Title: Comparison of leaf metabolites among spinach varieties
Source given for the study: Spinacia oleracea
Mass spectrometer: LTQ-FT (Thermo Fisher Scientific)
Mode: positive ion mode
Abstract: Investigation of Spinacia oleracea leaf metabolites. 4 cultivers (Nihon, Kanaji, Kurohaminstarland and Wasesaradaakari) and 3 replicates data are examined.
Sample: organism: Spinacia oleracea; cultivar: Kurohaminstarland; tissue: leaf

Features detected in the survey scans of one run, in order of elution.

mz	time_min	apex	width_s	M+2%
610.210	23.24	1.2e4	64	-
291.096	23.27	4.1e4	10	-
987.479	23.27	2.1e4	15	-
841.421	23.27	1.8e4	19	-
378.042	23.30	6.0e3	92	-
377.033	23.30	3.9e3	22	-
455.191	23.34	4.2e4	10	-
143.118	23.34	7.6e3	39	-
379.038	23.37	3.0e4	68	-
142.097	23.37	2.5e4	33	-
266.232	23.40	4.0e4	15	-
382.029	23.40	9.0e3	13	-
394.317	23.40	7.5e3	11	-
448.217	23.45	2.5e4	9	-
249.206	23.45	1.4e4	11	-
381.035	23.45	1.3e4	33	-
236.184	23.49	3.3e4	45	-
1118.721	23.49	3.1e4	34	-
810.933	23.49	7.5e3	25	-
811.382	23.49	6.2e3	36	-
469.353	23.52	2.1e4	42	-
551.350	23.52	6.8e3	11	-
267.236	23.52	5.6e3	25	-
610.265	23.52	4.7e3	32	-
695.292	23.56	7.9e3	19	-
236.184	23.63	3.8e4	16	-
463.605	23.63	2.7e4	9	-
423.616	23.63	2.3e4	14	-
609.217	23.63	2.2e4	16	-
207.159	23.63	8.1e3	36	-
609.299	23.63	6.0e3	40	-
266.232	23.72	3.9e4	12	-
477.320	23.72	3.7e4	6	-
224.185	23.72	1.6e4	14	-
1123.677	23.72	6.8e3	24	-
811.440	23.72	6.7e3	13	-
379.031	23.72	3.9e3	19	-
540.612	23.75	4.2e4	70	-
611.287	23.78	2.3e4	76	-
224.185	23.78	1.7e4	13	-
1120.724	23.78	8.9e3	33	-
266.232	23.82	4.3e4	23	-
381.035	23.82	1.2e4	16	-
607.264	23.82	6.4e3	16	-
609.258	23.85	1.1e4	27	-
188.019	23.85	1.0e4	39	-
324.207	23.85	8.5e3	28	-
696.609	23.94	4.0e4	14	-
979.947	23.94	2.8e4	26	-
142.097	23.94	2.5e4	21	-
198.185	23.94	1.2e4	18	-
475.043	23.94	1.0e4	18	-
356.097	23.98	1.7e4	12	-
250.552	23.98	1.6e4	11	-
731.054	24.01	1.2e4	14	-
653.633	24.01	1.1e4	21	-
143.118	24.01	8.3e3	38	-
527.076	24.05	4.0e4	19	-
1370.286	24.05	2.7e4	14	-
1034.171	24.05	2.5e4	14	-
1053.145	24.05	2.4e4	16	-
699.103	24.05	2.3e4	16	-
1148.477	24.05	1.8e4	16	-
464.049	24.05	1.6e4	16	-
823.171	24.08	2.6e4	10	-
719.102	24.08	1.3e4	16	-
239.211	24.08	6.3e3	32	-
376.034	24.14	3.7e4	41	-
979.446	24.14	3.1e4	26	-
376.029	24.14	2.1e4	144	-
459.071	24.14	2.0e4	24	-
188.017	24.14	7.9e3	56	-
266.232	24.21	3.7e4	11	-
825.389	24.21	1.0e4	14	-
609.299	24.21	6.9e3	16	-
469.353	24.25	1.7e4	13	-
378.026	24.25	1.6e4	49	-
610.211	24.25	8.4e3	17	-
810.934	24.25	6.8e3	23	-
378.030	24.28	2.3e4	16	-
731.297	24.28	1.4e4	13	-
541.280	24.28	1.4e4	17	-
609.264	24.28	8.7e3	11	-
509.128	24.32	1.6e4	7	-
810.878	24.32	1.1e4	17	-
189.018	24.32	6.2e3	9	-
1071.966	24.39	2.0e4	16	-
266.232	24.42	3.7e4	18	-
1131.380	24.42	2.9e4	16	-
142.097	24.42	2.8e4	32	-
379.038	24.42	2.6e4	16	-
363.084	24.42	1.8e4	15	-
803.132	24.45	3.5e4	9	-
1064.182	24.45	2.2e4	7	-
174.370	24.45	1.4e4	9	-
522.607	24.45	1.1e4	10	-
261.560	24.45	1.0e4	9	-
261.550	24.48	4.1e4	11	-
261.556	24.48	3.8e4	13	-
261.558	24.48	3.5e4	11	-
